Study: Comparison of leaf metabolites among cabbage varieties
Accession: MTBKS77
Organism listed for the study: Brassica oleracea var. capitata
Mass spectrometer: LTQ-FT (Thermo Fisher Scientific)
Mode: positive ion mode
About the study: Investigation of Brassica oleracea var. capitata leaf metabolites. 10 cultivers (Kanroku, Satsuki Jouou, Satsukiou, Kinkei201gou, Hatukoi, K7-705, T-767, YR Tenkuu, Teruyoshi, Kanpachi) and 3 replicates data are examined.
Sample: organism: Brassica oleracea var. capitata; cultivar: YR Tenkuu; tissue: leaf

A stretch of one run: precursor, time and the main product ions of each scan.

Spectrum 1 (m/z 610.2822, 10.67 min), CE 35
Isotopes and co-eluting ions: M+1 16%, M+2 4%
195.1034,147
236.2939,75
365.2823,124
366.2867,34
368.2498,108
397.2651,999
398.3643,208
436.1949,130
448.2111,964
449.1906,203
577.2599,226
578.3857,98
592.3032,31

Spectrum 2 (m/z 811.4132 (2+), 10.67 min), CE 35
666.1569,164
666.9529,48
680.1698,705
681.0250,129
722.6739,195
723.5002,42
736.3771,679
737.0356,999
738.0356,41
787.8611,96
788.4822,209
789.1564,46
793.4201,83
794.1437,49
801.7330,87
994.4056,44
1065.4800,95
1066.5371,64
1164.6101,211
1165.6047,165
1221.5696,91
1222.6771,88

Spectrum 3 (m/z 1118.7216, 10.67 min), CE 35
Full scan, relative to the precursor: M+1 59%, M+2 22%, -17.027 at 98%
835.4677,999
962.9387,320

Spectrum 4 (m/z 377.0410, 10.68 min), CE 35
308.0016,342
309.0268,999

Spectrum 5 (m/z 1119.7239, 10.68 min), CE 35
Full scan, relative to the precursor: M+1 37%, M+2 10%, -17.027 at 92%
880.7915,988
928.8560,999

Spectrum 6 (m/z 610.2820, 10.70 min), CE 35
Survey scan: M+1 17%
195.0757,162
236.2186,72
365.2280,109
366.3149,80
368.2866,119
369.2761,38
397.2606,919
398.2748,399
436.0611,182
437.2508,41
448.2335,999
449.3287,460
577.2723,218
578.3699,160
592.2667,47

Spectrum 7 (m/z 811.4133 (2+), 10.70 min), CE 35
666.0649,171
679.8337,356
680.4828,504
722.4018,66
723.1266,126
728.1465,62
736.3406,880
736.9977,999
737.9083,51
787.8850,196
788.5927,196
793.1938,105
794.1901,80
802.0711,66
994.4869,55
1065.5131,83
1066.5339,66
1164.5593,220
1165.6091,164
1166.6484,53
1221.5891,88
1222.6359,85

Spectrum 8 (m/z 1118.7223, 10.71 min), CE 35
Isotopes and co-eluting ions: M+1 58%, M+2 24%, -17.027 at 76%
666.1116,999

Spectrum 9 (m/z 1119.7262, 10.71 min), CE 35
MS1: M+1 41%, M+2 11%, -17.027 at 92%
667.2717,999
978.0303,601
1061.5848,902

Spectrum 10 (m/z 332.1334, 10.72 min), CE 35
152.1928,65
170.1080,82
314.1845,999

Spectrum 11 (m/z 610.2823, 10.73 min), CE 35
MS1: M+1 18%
195.1137,155
236.2128,75
365.2324,119
366.2792,46
368.2097,103
397.2209,991
398.2133,242
434.1749,45
436.1801,130
437.2347,30
448.2245,999
449.2618,236
577.2507,231
578.3725,102

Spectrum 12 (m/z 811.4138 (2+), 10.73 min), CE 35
666.2647,195
680.1771,681
681.0051,148
722.6760,155
723.4485,64
728.0641,76
736.3744,555
737.0388,999
788.2013,232
788.9177,70
793.2456,83
793.8925,75
801.7437,66
994.4988,41
995.4943,55
1065.5134,87
1066.4843,71
1164.5785,168
1165.5840,197
1166.6162,49
1221.5599,62
1222.5516,78

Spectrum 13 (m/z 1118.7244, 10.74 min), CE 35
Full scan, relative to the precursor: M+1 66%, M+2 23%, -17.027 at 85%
1012.7480,999

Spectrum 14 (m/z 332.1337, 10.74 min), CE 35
152.0685,64
170.1170,80
314.1335,999

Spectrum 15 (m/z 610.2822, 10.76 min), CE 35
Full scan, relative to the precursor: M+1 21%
174.1760,33
195.1171,168
236.1931,89
365.1605,117
366.2408,57
368.1539,128
397.2557,985
398.2639,311
434.1783,35
436.0862,141
437.2584,43
448.2741,999
449.2752,274
577.2777,244
578.3281,94
592.2679,36

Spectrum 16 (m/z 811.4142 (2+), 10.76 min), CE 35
666.1143,128
679.8082,224
680.4983,270
722.6630,138
727.7487,36
728.5963,34
736.6224,999
737.5179,135
787.8207,89
788.5641,102
793.2349,57
794.0602,42
801.8052,55
994.4897,32
1065.4631,64
1066.5236,52
1164.5759,131
1165.5537,99
1166.5430,40
1221.6243,64
1222.5793,38

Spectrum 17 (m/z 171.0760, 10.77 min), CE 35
89.1144,999
125.0852,42
130.1384,38
139.0222,71
153.0400,552
154.1642,66

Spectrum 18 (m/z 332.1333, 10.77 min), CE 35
152.1929,70
314.1756,999

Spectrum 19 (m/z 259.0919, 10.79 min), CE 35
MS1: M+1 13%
130.0641,999

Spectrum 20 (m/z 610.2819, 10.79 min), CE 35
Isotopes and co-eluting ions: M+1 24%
195.1861,141
236.1872,81
365.2748,121
366.2645,37
368.2134,108
397.2184,923
398.2458,272
436.1324,156
448.2231,999
449.1835,260
577.2855,226
578.2852,94
592.2368,35

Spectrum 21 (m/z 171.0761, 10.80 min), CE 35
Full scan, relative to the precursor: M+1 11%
72.1069,118
89.0934,999
125.0188,52
129.9311,59
135.0952,51
139.1766,67
153.1576,429

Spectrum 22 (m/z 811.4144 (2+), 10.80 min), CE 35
666.1606,139
666.9966,41
679.9413,251
680.6096,353
722.9266,161
736.7063,999
737.4868,271
788.2244,163
788.9809,54
793.0984,57
793.9805,78
801.8667,59
995.4694,33
1065.5325,70
1066.5525,56
1164.5789,108
1165.5953,165
1221.5299,48
1222.6411,60

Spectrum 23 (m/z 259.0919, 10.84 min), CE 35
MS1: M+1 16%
130.1137,999

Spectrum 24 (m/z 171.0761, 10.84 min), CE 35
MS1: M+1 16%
130.1063,81
139.1274,115
153.0774,999

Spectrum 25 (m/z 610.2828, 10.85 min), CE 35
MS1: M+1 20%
195.1067,155
236.1504,83
365.2106,127
366.1948,33
368.1577,112
397.2468,983
398.2393,306
436.2176,140
437.1634,36
448.2137,999
449.2769,314
577.2551,192
578.3245,105

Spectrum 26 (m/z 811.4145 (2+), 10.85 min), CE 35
666.0984,115
679.7758,286
680.4813,312
722.2932,78
723.1526,76
727.6386,45
728.4380,33
736.5849,999
737.4306,153
788.1404,195
789.0574,32
793.1570,70
793.9567,49
801.7192,59
994.4232,40
1065.4830,57
1066.4860,46
1164.5671,166
1165.6472,106
1221.5679,47
1222.5691,40

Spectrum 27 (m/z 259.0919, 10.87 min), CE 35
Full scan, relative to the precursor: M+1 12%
130.0468,999

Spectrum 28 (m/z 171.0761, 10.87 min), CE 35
89.1148,999
111.1496,32
130.1204,50
135.0866,34
139.0940,43
143.0292,34
153.0823,514
154.1445,58

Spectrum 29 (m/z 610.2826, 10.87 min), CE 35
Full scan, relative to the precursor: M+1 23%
195.0940,147
236.2126,74
365.2574,127
366.3050,42
368.1909,123
397.2565,948
398.3467,269
436.1830,150
448.2252,999
449.2565,294
577.3264,234
578.3455,114
592.3107,39

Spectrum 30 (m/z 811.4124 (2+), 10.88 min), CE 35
308.2126,31
666.0995,118
666.9238,33
680.1359,493
680.9723,103
722.6799,119
728.2327,36
736.6474,999
737.4337,214
788.1680,171
788.8797,44
793.2170,66
794.0182,57
802.0073,49
1065.5433,67
1066.5941,45
1164.5005,119
1165.5554,143
1221.5726,55
1222.6017,45

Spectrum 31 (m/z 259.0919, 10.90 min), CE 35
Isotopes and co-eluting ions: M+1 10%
126.9904,68
131.0466,177
146.9987,147
173.1256,67
175.1516,70
184.9327,272
188.2101,64
198.2013,30
213.2000,118
214.8704,143
217.9780,999
230.8805,131
232.9835,56
236.0013,63
240.0206,63
241.1119,339
250.8368,179

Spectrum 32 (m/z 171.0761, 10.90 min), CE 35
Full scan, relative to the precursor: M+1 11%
72.0990,131
89.1263,999
125.1156,37
130.1202,54
139.1076,51
153.0738,361
154.0521,53

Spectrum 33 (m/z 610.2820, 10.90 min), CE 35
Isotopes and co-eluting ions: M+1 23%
195.1350,163
236.1601,77
365.2715,106
366.2546,49
368.3085,99
369.3202,30
397.2268,974
398.2742,332
436.2090,137
437.2391,47
448.2050,999
449.1680,298
577.2751,247
578.2728,105

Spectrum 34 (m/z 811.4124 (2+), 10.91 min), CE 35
666.1732,169
667.2155,65
680.1381,654
680.8914,122
722.7841,121
723.4869,66
728.0473,66
736.4700,614
737.0906,999
738.0379,69
788.2181,196
789.1325,81
793.3762,85
794.0708,68
801.8994,57
1065.5173,79
1066.5891,82
1164.5587,113
1165.5319,192
1166.6643,51
1221.5619,100
1222.5629,79

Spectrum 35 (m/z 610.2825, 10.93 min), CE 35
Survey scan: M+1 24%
195.1131,157
236.1845,73
365.2180,105
366.2408,43
368.1756,136
397.2150,981
398.2720,265
434.2541,31
436.1547,143
437.0940,33
448.2188,999
449.2223,247
577.2726,224
578.3400,92
592.2155,39

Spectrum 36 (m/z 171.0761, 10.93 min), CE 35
106.9173,38
109.1483,32
125.0433,100
129.0999,41
130.0874,160
135.1418,154
139.1254,108
141.1541,33
143.1016,109
150.0988,37
153.0542,999
154.0367,87

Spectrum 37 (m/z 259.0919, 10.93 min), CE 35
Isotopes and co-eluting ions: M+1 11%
130.0560,999

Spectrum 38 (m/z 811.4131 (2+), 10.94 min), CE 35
665.8523,66
666.4822,76
680.0843,471
681.0344,85
722.6845,125
728.1895,47
736.6651,999
737.4346,137
787.8787,72
788.5237,151
792.7853,31
793.5725,62
801.8889,51
994.4476,31
1065.5652,84
1066.5148,44
1164.5579,145
1165.5804,102
1221.6489,65
1222.6173,46

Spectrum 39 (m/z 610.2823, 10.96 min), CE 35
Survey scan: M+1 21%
174.1832,33
195.1124,141
236.1922,75
365.2428,108
366.3067,45
368.1367,99
397.2256,999
398.2667,266
434.3718,32
436.1498,139
448.1985,986
449.3269,261
577.2846,197
578.3845,89
592.2363,36

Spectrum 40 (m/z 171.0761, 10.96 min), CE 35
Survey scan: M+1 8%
99.1147,45
108.9863,47
115.0950,36
125.1536,94
129.1651,33
130.0436,154
135.0513,161
139.1693,119
141.0732,38
143.1779,52
149.9121,83
153.1094,999
154.1607,193

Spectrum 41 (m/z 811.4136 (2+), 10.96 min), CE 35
665.8370,49
666.5085,82
679.9214,295
680.5482,269
722.6582,125
728.1248,39
736.6252,999
737.4943,145
788.1692,187
793.5497,77
801.7050,44
994.3731,37
1065.4829,72
1066.5297,41
1164.5342,138
1165.5806,93
1166.6865,32
1221.5581,66
1222.6400,46

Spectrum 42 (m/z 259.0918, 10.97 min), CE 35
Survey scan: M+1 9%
130.0923,999

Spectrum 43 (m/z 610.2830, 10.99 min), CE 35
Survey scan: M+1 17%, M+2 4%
174.1502,31
195.0950,144
236.2939,83
365.2561,116
366.2459,45
368.1777,117
397.2678,977
398.2579,264
434.2574,33
436.1226,133
448.2264,999
449.2556,252
577.2571,237
578.3160,77
592.2706,38

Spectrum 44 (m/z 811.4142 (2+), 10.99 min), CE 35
666.1841,112
680.1380,469
681.0982,79
722.7354,108
723.3853,43
727.7255,44
736.6274,999
737.4822,189
787.7342,57
788.5890,152
793.2770,70
794.0661,47
801.7945,56
994.5401,35
1065.4700,58
1066.6123,64
1164.5754,125
1165.5853,128
1166.6179,36
1221.5138,56
1222.6647,47

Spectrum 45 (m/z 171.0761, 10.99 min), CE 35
89.0661,999
109.0596,32
139.0943,87
143.0604,38
153.0509,324
154.2038,56

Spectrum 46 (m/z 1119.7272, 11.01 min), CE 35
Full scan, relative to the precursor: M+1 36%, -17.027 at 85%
947.7417,999
1101.3660,195

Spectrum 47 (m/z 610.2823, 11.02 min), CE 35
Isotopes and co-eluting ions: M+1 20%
195.1219,147
236.2106,101
365.2546,126
366.1823,55
368.1946,100
397.2252,999
398.3268,284
434.2145,33
436.1735,142
437.2880,35
448.2367,975
449.2005,263
577.2772,223
578.2623,106
592.2561,31

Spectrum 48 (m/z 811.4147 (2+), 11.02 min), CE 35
666.1338,99
679.8359,225
680.5169,281
722.7199,149
727.7031,36
736.6431,999
737.5230,160
788.1448,153
789.0277,71
793.4874,125
801.7353,48
994.4434,40
1065.5046,59
1066.4773,41
1164.5792,130
1165.5594,108
1166.6881,36
1221.5209,65
1222.5491,56

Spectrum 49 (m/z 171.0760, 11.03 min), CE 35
96.9883,36
111.0987,115
113.0651,49
125.1534,138
130.1263,138
139.1078,167
150.0598,38
150.8225,37
153.0941,999
154.0876,81
156.0532,31

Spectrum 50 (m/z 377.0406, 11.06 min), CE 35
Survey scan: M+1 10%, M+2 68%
308.0061,356
309.0667,999

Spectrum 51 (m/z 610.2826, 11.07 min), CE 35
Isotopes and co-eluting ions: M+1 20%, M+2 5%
195.0629,159
236.2363,77
365.2595,125
366.2432,52
368.1213,116
397.2721,997
398.2489,268
436.1731,122
437.2580,35
448.1697,999
449.2662,233
577.2330,219
578.2324,100
592.2785,33

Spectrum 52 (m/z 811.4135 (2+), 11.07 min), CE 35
666.0779,113
666.8560,33
679.7935,220
680.5137,315
722.3745,58
722.9854,88
728.1506,39
736.6297,999
737.5080,240
787.8577,90
788.5074,137
793.2575,94
801.6960,44
994.4257,36
995.4858,32
1065.4362,64
1066.5951,53
1164.6019,151
1165.6019,127
1166.6479,38
1221.5588,58
1222.5865,51

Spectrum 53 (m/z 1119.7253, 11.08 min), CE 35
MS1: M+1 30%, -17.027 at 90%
1089.6620,999

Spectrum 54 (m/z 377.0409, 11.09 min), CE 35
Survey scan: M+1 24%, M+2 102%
308.0800,429
308.9889,999

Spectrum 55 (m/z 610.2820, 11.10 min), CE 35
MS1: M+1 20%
195.1002,171
236.2291,94
365.2578,104
366.2429,48
368.2006,111
369.3029,41
397.2375,922
398.3044,393
434.2313,33
436.1675,116
437.2377,39
448.2227,999
449.2527,367
577.2973,218
578.3206,116
592.2794,33

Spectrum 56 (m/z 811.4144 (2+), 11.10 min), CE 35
308.2666,36
666.0922,164
667.0012,44
680.1985,600
681.0699,110
722.6949,156
723.4016,39
736.3481,525
737.0137,999
787.8378,67
788.5322,203
793.7166,122
801.7585,43
802.3705,36
994.5403,43
1065.5596,74
1066.5187,69
1164.6201,164
1165.6061,190
1166.6299,47
1221.5698,79
1222.6346,71

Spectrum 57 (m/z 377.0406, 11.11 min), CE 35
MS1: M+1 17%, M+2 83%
307.9161,282
308.9425,999

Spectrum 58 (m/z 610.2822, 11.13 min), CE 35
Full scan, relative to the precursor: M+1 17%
195.0708,152
236.1957,62
365.2574,116
366.2914,44
368.1987,113
397.2313,984
398.2208,253
436.1656,141
448.1872,999
449.2166,219
577.2879,254
578.2554,84
592.3111,43

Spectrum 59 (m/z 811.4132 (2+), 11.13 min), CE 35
666.0765,125
667.1052,38
679.8335,197
680.5288,396
681.6307,30
722.7618,142
728.1772,41
736.7217,999
737.5645,220
788.1783,236
788.9363,57
793.1436,74
793.9285,50
801.8566,47
994.5120,41
1065.5428,52
1066.5952,56
1164.6014,114
1165.5697,137
1166.5430,47
1221.5179,36
1222.7058,48

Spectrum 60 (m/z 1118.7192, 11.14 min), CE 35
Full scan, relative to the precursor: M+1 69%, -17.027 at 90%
500.5500,999
